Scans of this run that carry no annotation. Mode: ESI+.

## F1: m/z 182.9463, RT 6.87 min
Product m/z, INTENSITY
155.0479, 638
158.9781, 808
164.1176, 893
167.0956, 999
169.1286, 850

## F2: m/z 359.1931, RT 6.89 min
Product m/z, INTENSITY
195.1763, 337
206.0862, 321
277.7886, 310
359.1941, 999

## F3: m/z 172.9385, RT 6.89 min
Product m/z, INTENSITY
154.0028, 160
154.0524, 114
155.0659, 126
156.0837, 137
158.0025, 999
158.0182, 137
158.0995, 143
158.9653, 131
159.0935, 308

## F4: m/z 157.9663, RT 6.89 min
Product m/z, INTENSITY
155.0513, 999

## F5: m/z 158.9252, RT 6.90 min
Product m/z, INTENSITY
157.0909, 999

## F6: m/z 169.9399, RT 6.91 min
Product m/z, INTENSITY
155.9765, 999

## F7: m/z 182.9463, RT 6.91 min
Product m/z, INTENSITY
152.9352, 999
155.0594, 638
155.1167, 666
157.0974, 777
164.1473, 721
165.9861, 640
166.9903, 666

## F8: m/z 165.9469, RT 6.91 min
Product m/z, INTENSITY
155.9678, 906
155.9754, 999

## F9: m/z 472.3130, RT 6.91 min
Product m/z, INTENSITY
172.1189, 344
179.0997, 477
204.0088, 355
226.0885, 344
261.8751, 633
287.2415, 444
318.1979, 511
345.7910, 444
351.0801, 344
351.1286, 476
351.1497, 366
353.0778, 433
393.1125, 755
394.1176, 999
430.8599, 533
431.2350, 477
433.0721, 378
455.1363, 555

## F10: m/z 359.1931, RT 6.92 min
Product m/z, INTENSITY
317.1859, 764
319.2487, 822
340.3709, 999
342.2670, 637

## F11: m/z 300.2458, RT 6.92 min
Product m/z, INTENSITY
198.1830, 573
201.8928, 585
218.0824, 500
219.9496, 475
222.8819, 512
240.2260, 963
254.1948, 439
259.0870, 487
259.1620, 531
259.1757, 999
260.8651, 463
261.0476, 756
261.1342, 536
262.8565, 780
284.2941, 609
284.3075, 951
285.1643, 451
285.2212, 473

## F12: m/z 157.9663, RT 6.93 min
Product m/z, INTENSITY
157.0029, 7
157.0157, 8
157.0388, 7
157.0853, 35
157.1061, 37
157.1323, 10
158.0020, 217
158.0614, 7
158.0730, 14
158.0951, 999
158.1206, 14
158.1525, 319
158.1607, 93

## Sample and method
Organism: Zostera marina
Study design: Eelgrass (Zostera marina) leaf surface and whole tissue metabolites were compared across extraction methods by LC-MS/MS to understand chemical defence against epiphytic yeasts. Surface extracts were obtained by C18 adsorption or isopropanol dipping, and whole leaf extracts by methanol extraction before and after surface removal.
Material: leaf
Method: UPLC-QTOF DDA MS/MS, 1 uL injection
Extract: leaf surface, C18 solid-phase adsorption, methanol elution
Title: Zostera 171106 CDWpeak 150-1200mz
MassIVE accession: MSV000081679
